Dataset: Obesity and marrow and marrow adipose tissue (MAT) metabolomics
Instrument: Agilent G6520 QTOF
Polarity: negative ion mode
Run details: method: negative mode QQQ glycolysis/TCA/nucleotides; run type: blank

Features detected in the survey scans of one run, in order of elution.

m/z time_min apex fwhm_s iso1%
332.9 29.78 3.4e2 12 -
329.1 29.79 4.3e2 7 -
350.9 29.79 4.2e2 13 -
233.1 29.84 4.2e2 23 -
214.9 29.84 4.0e2 20 -
495.0 29.84 2.5e2 6 -
368.9 29.86 3.8e2 7 -
458.2 29.86 3.5e2 7 -
289.1 29.86 3.1e2 10 -
444.9 29.88 3.7e2 46 -
527.3 29.89 4.4e2 9 -
156.9 29.89 3.0e2 12 -
211.9 29.89 2.7e2 9 -
422.2 29.89 2.7e2 7 -
511.3 29.89 2.5e2 5 -
341.0 29.93 3.5e2 5 -
516.3 29.94 2.7e2 23 -
277.0 29.96 4.0e2 35 -
447.3 29.96 3.0e2 8 -
673.3 29.98 2.8e2 12 -
456.8 29.99 5.0e2 16 -
671.3 29.99 2.8e2 23 -
261.0 30.01 4.8e2 66 -
248.0 30.01 4.6e2 71 -
235.9 30.01 3.7e2 10 -
181.0 30.03 4.0e2 69 -
485.3 30.04 3.5e2 10 -
329.1 30.06 3.4e2 23 -
444.9 30.06 3.2e2 11 -
249.1 30.08 5.0e2 18 -
231.0 30.08 4.2e2 6 -
312.2 30.08 4.1e2 20 -
357.0 30.08 3.7e2 17 -
136.9 30.08 3.6e2 13 -
471.3 30.08 3.2e2 12 -
317.1 30.08 2.6e2 12 -
341.0 30.11 4.3e2 18 -
276.0 30.11 2.8e2 8 -
274.1 30.13 4.6e2 6 -
112.1 30.13 3.5e2 19 -
332.9 30.14 3.1e2 5 -
251.0 30.14 2.9e2 16 -
231.0 30.16 4.3e2 4 -
233.1 30.16 3.9e2 8 -
111.0 30.16 3.6e2 10 -
368.9 30.17 3.7e2 9 -
388.1 30.17 3.2e2 10 -
422.2 30.19 3.1e2 14 -
418.2 30.21 2.8e2 22 -
527.3 30.22 3.6e2 10 -
415.2 30.22 3.3e2 17 -
212.9 30.24 4.9e2 11 -
231.0 30.24 4.6e2 7 -
433.3 30.24 4.4e2 93 -
445.2 30.24 4.3e2 24 -
339.2 30.24 3.9e2 12 -
269.2 30.29 4.5e2 80 -
350.9 30.29 3.4e2 12 -
282.3 30.31 3.2e2 10 -
367.9 30.32 4.8e2 42 -
531.3 30.32 4.2e2 52 -
372.1 30.32 3.1e2 10 -
297.1 30.36 4.3e2 27 -
329.1 30.36 4.2e2 7 -
253.2 30.37 5.1e2 35 -
663.3 30.37 4.3e2 25 -
456.8 30.37 3.6e2 16 -
398.9 30.39 4.2e2 31 -
458.2 30.39 4.0e2 36 -
440.9 30.39 3.8e2 39 -
332.9 30.41 5.1e2 9 -
274.0 30.42 5.7e2 20 -
446.2 30.42 4.1e2 25 -
289.1 30.42 3.1e2 9 -
233.1 30.46 4.4e2 21 -
474.2 30.47 3.6e2 22 -
460.2 30.47 3.0e2 8 -
326.0 30.49 3.9e2 9 -
505.3 30.49 3.0e2 6 -
445.2 30.52 3.9e2 6 -
196.9 30.52 2.8e2 9 -
673.3 30.54 2.5e2 10 -
504.3 30.56 3.3e2 22 -
291.1 30.56 3.0e2 7 -
231.0 30.57 3.9e2 51 -
490.3 30.59 4.0e2 23 -
235.9 30.59 3.9e2 19 -
329.1 30.59 3.4e2 17 -
155.9 30.59 3.2e2 7 -
398.9 30.62 4.0e2 34 -
332.9 30.62 2.8e2 6 -
261.0 30.64 3.8e2 21 -
297.1 30.67 4.7e2 18 -
282.3 30.67 2.6e2 6 -
261.0 30.69 4.5e2 23 -
269.2 30.72 3.1e2 7 -
274.0 30.77 4.6e2 23 -
490.3 30.79 3.4e2 15 -
635.4 30.80 5.2e2 18 -
381.0 30.82 5.4e2 35 -
253.1 30.82 4.9e2 53 -
277.0 30.82 3.6e2 5 -
251.0 30.82 3.5e2 7 -
395.9 30.84 5.2e2 43 -
332.9 30.89 4.2e2 33 -
329.1 30.89 3.2e2 25 -
419.2 30.90 3.9e2 13 -
171.1 30.90 3.7e2 8 -
265.1 30.92 5.4e2 89 -
235.9 30.94 3.7e2 18 -
663.3 30.94 2.4e2 19 -
456.8 30.95 3.0e2 16 -
357.0 30.97 4.2e2 21 -
499.3 30.97 3.1e2 4 -
261.0 30.99 4.3e2 7 -
673.3 30.99 2.4e2 7 -
331.1 31.02 3.6e2 18 -
502.3 31.02 3.5e2 10 -
381.0 31.07 4.1e2 9 -
131.0 31.07 3.7e2 10 -
293.2 31.10 3.5e2 19 -
269.2 31.12 3.4e2 23 -
456.8 31.12 3.0e2 6 -
261.0 31.14 3.5e2 8 -
531.3 31.15 3.4e2 22 -
381.0 31.17 4.8e2 6 -
261.0 31.17 4.4e2 12 -
251.0 31.17 3.9e2 9 -
418.2 31.20 4.5e2 6 -
471.3 31.20 3.0e2 15 -
530.3 31.22 5.6e2 19 -
472.2 31.22 5.3e2 61 -
430.9 31.22 4.1e2 37 -
473.3 31.22 3.7e2 17 -
673.3 31.22 3.6e2 8 -
485.3 31.22 3.5e2 5 -
456.8 31.22 3.4e2 6 -
415.2 31.22 3.3e2 6 -
516.3 31.22 3.2e2 9 -
635.4 31.24 4.3e2 35 -
171.1 31.24 3.7e2 11 -
136.9 31.24 2.7e2 11 -
326.0 31.25 4.1e2 13 -
316.1 31.25 4.0e2 12 -
527.3 31.25 3.9e2 10 -
419.2 31.25 3.7e2 22 -
445.2 31.25 3.7e2 27 -
460.2 31.25 3.2e2 10 -
499.3 31.25 2.8e2 7 -
464.3 31.25 2.7e2 8 -
341.0 31.27 5.4e2 29 -
502.3 31.27 5.3e2 16 -
170.9 31.27 5.0e2 9 -
490.3 31.27 5.0e2 23 -
504.3 31.27 4.6e2 20 -
637.3 31.27 3.8e2 14 -
474.2 31.27 3.7e2 19 -
671.3 31.27 3.5e2 10 -
407.3 31.27 3.2e2 4 -
398.9 31.29 3.9e2 20 -
357.0 31.29 3.5e2 10 -
368.9 31.29 3.3e2 7 -
253.1 31.30 4.6e2 78 -
277.0 31.30 4.3e2 44 -
181.0 31.32 4.7e2 37 -
505.3 31.32 4.1e2 20 -
458.2 31.32 3.6e2 11 -
440.9 31.32 3.4e2 26 -
430.9 31.32 3.3e2 21 -
274.9 31.32 2.7e2 10 -
235.9 31.34 3.2e2 7 -
251.0 31.35 5.0e2 11 -
329.1 31.44 3.5e2 21 -
372.9 31.45 3.9e2 13 -
233.1 31.48 3.9e2 12 -
462.3 31.48 3.7e2 19 -
331.1 31.48 3.0e2 7 -
250.0 31.48 2.9e2 12 -
235.9 31.50 2.9e2 6 -
534.8 31.52 3.7e2 10 -
171.1 31.53 5.6e2 16 -
473.3 31.55 4.0e2 11 -
131.0 31.55 3.9e2 14 -
293.2 31.55 3.7e2 67 -
368.9 31.55 2.6e2 6 -
381.0 31.58 5.0e2 27 -
458.2 31.60 4.3e2 6 -
445.2 31.60 3.2e2 7 -
153.9 31.67 3.4e2 22 -
505.3 31.68 3.4e2 17 -
297.2 31.70 3.2e2 7 -
502.3 31.73 3.9e2 98 -
261.0 31.73 3.5e2 10 -
490.3 31.75 2.6e2 8 -
311.2 31.77 5.5e2 5 -
233.1 31.77 3.8e2 19 -
388.1 31.78 2.8e2 12 -
367.9 31.80 3.6e2 28 -
398.9 31.82 5.2e2 5 -
171.1 31.83 4.7e2 9 -
313.9 31.85 5.3e2 34 -
372.9 31.85 2.8e2 7 -
208.1 31.87 2.5e2 10 -
445.2 31.92 3.4e2 6 -
181.0 31.92 2.9e2 7 -
329.1 31.93 3.6e2 19 -
231.0 31.97 4.8e2 28 -
341.0 31.97 4.1e2 17 -
261.0 31.97 3.9e2 5 -
412.8 31.97 3.9e2 26 -
275.0 31.97 2.7e2 11 -
372.1 32.00 3.3e2 17 -
297.1 32.00 2.8e2 9 -
462.3 32.02 3.8e2 35 -
332.9 32.02 3.4e2 8 -
350.9 32.02 3.0e2 8 -
326.0 32.05 3.6e2 6 -
517.3 32.05 3.5e2 16 -
233.1 32.07 4.8e2 29 -
171.1 32.07 4.4e2 16 -
131.0 32.07 3.8e2 22 -
381.0 32.08 5.1e2 24 -
212.9 32.08 3.9e2 8 -
397.9 32.08 3.8e2 8 -
368.9 32.10 3.0e2 6 -
309.1 32.13 5.4e2 39 -
289.1 32.13 3.5e2 15 -
211.9 32.13 3.4e2 10 -
372.9 32.15 3.5e2 10 -
381.0 32.16 5.7e2 14 -
208.1 32.16 4.3e2 7 -
275.0 32.20 3.9e2 4 -
474.2 32.21 3.9e2 8 -
415.2 32.23 4.3e2 15 -
181.0 32.28 4.3e2 72 -
131.0 32.28 4.1e2 35 -
350.9 32.28 3.9e2 15 -
440.9 32.28 3.4e2 12 -
531.3 32.28 2.7e2 7 -
261.1 32.30 4.6e2 15 -
274.0 32.30 4.2e2 16 -
473.3 32.31 2.7e2 5 -
431.0 32.33 5.3e2 40 -
486.3 32.33 4.1e2 74 -
517.3 32.33 3.9e2 56 -
331.1 32.35 2.4e2 6 -
231.0 32.36 4.6e2 18 -
527.3 32.36 2.9e2 13 -
463.3 32.41 4.4e2 39 -
504.3 32.43 2.5e2 11 -
309.1 32.45 4.8e2 33 -
259.9 32.45 4.2e2 16 -
381.0 32.48 5.3e2 4 -
430.9 32.48 3.0e2 16 -
261.0 32.50 4.6e2 9 -
329.1 32.53 4.5e2 28 -
274.0 32.58 3.5e2 8 -
313.9 32.61 4.7e2 12 -
208.1 32.63 5.0e2 18 -
311.1 32.65 5.2e2 9 -
534.8 32.65 3.9e2 5 -
261.0 32.66 4.6e2 8 -
235.9 32.66 3.4e2 9 -
233.1 32.66 3.3e2 13 -
419.2 32.66 3.2e2 7 -
430.9 32.66 2.8e2 9 -
253.2 32.68 5.3e2 27 -
367.9 32.70 4.1e2 43 -
372.1 32.70 3.3e2 9 -
250.0 32.71 2.8e2 8 -
231.0 32.73 5.4e2 19 -
332.9 32.73 3.9e2 14 -
297.1 32.73 3.9e2 8 -
513.3 32.73 3.8e2 32 -
259.9 32.74 4.6e2 34 -
269.2 32.74 4.3e2 39 -
171.1 32.76 4.9e2 42 -
261.0 32.78 3.7e2 7 -
297.1 32.78 3.2e2 9 -
293.2 32.79 3.7e2 24 -
446.2 32.83 2.6e2 7 -
341.0 32.84 4.7e2 15 -
250.1 32.84 3.5e2 8 -
274.0 32.89 4.2e2 18 -
456.8 32.89 3.5e2 11 -
442.9 32.91 5.6e2 30 -
472.2 32.91 5.2e2 96 -
131.0 32.91 4.1e2 12 -
274.0 32.93 3.9e2 4 -
388.1 32.94 3.5e2 25 -
261.0 32.96 4.9e2 7 -
313.9 32.96 4.0e2 21 -
231.0 32.96 3.5e2 15 -
329.1 32.99 5.7e2 21 -
398.9 32.99 3.0e2 9 -
371.9 33.04 3.6e2 12 -
293.2 33.06 4.5e2 26 -
445.2 33.06 3.0e2 13 -
112.1 33.08 4.0e2 16 -
397.9 33.08 3.7e2 21 -
261.0 33.09 4.8e2 9 -
171.1 33.09 4.4e2 11 -
381.0 33.09 4.3e2 24 -
444.2 33.11 3.7e2 11 -
341.0 33.13 2.8e2 6 -
329.1 33.21 3.8e2 13 -
381.0 33.23 4.7e2 15 -
326.0 33.23 3.2e2 7 -
331.0 33.24 5.4e2 70 -
348.9 33.24 5.3e2 102 -
332.9 33.24 4.3e2 33 -
277.0 33.26 4.5e2 12 -
367.9 33.26 3.3e2 6 -
371.9 33.26 3.1e2 7 -
444.2 33.31 3.4e2 7 -
517.3 33.31 3.0e2 9 -
486.3 33.33 5.1e2 33 -
261.0 33.33 3.8e2 6 -
341.0 33.33 3.8e2 8 -
171.1 33.34 4.4e2 28 -
350.9 33.37 4.8e2 55 -
442.9 33.37 4.7e2 25 -
412.8 33.37 3.2e2 25 -
297.1 33.39 3.6e2 18 -
513.3 33.41 5.1e2 16 -
111.0 33.41 3.9e2 22 -
131.0 33.42 4.0e2 11 -
472.2 33.42 3.7e2 14 -
251.0 33.42 3.6e2 11 -
444.2 33.44 3.0e2 9 -
274.9 33.44 2.4e2 11 -
231.0 33.52 5.0e2 12 -
329.1 33.52 3.6e2 20 -
367.9 33.52 3.1e2 8 -
309.1 33.54 3.1e2 9 -
381.0 33.59 5.2e2 15 -
317.1 33.59 2.7e2 11 -
231.0 33.64 3.5e2 13 -
980.0 33.66 5.3e2 11 -
275.0 33.66 2.5e2 6 -
181.0 33.67 3.1e2 10 -
131.0 33.71 4.7e2 13 -
253.1 33.72 5.7e2 17 -
513.3 33.72 4.2e2 11 -
505.3 33.72 4.1e2 7 -
446.2 33.72 4.1e2 11 -
472.2 33.72 3.7e2 12 -
357.0 33.72 3.2e2 17 -
177.0 33.72 3.0e2 11 -
309.1 33.74 4.2e2 16 -
474.8 33.74 3.9e2 62 -
259.9 33.79 4.7e2 46 -
250.0 33.79 3.4e2 9 -
153.9 33.81 3.3e2 7 -
367.9 33.84 3.5e2 21 -
372.0 33.86 3.0e2 8 -
253.1 33.91 4.8e2 13 -
297.1 33.91 3.4e2 16 -
341.0 33.94 3.8e2 18 -
331.1 33.96 3.7e2 9 -
251.0 33.96 3.3e2 24 -
153.9 33.97 2.6e2 5 -
472.3 33.99 3.2e2 19 -
253.1 34.00 4.4e2 29 -
486.3 34.00 4.0e2 66 -
381.0 34.02 3.3e2 7 -
311.2 34.05 5.5e2 17 -
293.2 34.07 4.7e2 10 -
171.1 34.07 4.0e2 13 -
372.1 34.09 4.1e2 12 -
444.2 34.09 3.3e2 11 -
285.1 34.10 3.4e2 9 -
474.8 34.14 3.3e2 16 -
332.9 34.15 3.1e2 21 -
261.0 34.19 4.6e2 14 -
326.0 34.19 3.8e2 13 -
348.9 34.20 3.5e2 37 -
112.1 34.20 3.4e2 8 -
388.1 34.24 3.4e2 11 -
316.0 34.24 3.3e2 12 -
337.9 34.25 4.8e2 26 -
317.1 34.25 2.7e2 8 -
311.2 34.27 5.5e2 13 -
235.9 34.27 3.3e2 12 -
131.0 34.30 3.8e2 8 -
517.3 34.34 4.5e2 13 -
502.3 34.34 4.1e2 9 -
293.2 34.34 2.8e2 6 -
285.1 34.34 2.6e2 5 -
472.2 34.35 3.4e2 6 -
274.0 34.37 4.8e2 27 -
357.0 34.39 3.3e2 11 -
261.0 34.40 4.6e2 7 -
130.1 34.40 3.6e2 22 -
171.1 34.42 3.0e2 8 -
253.2 34.45 5.1e2 26 -
472.2 34.45 3.9e2 11 -
282.3 34.45 3.6e2 11 -
269.2 34.52 4.9e2 11 -
233.1 34.52 3.1e2 21 -
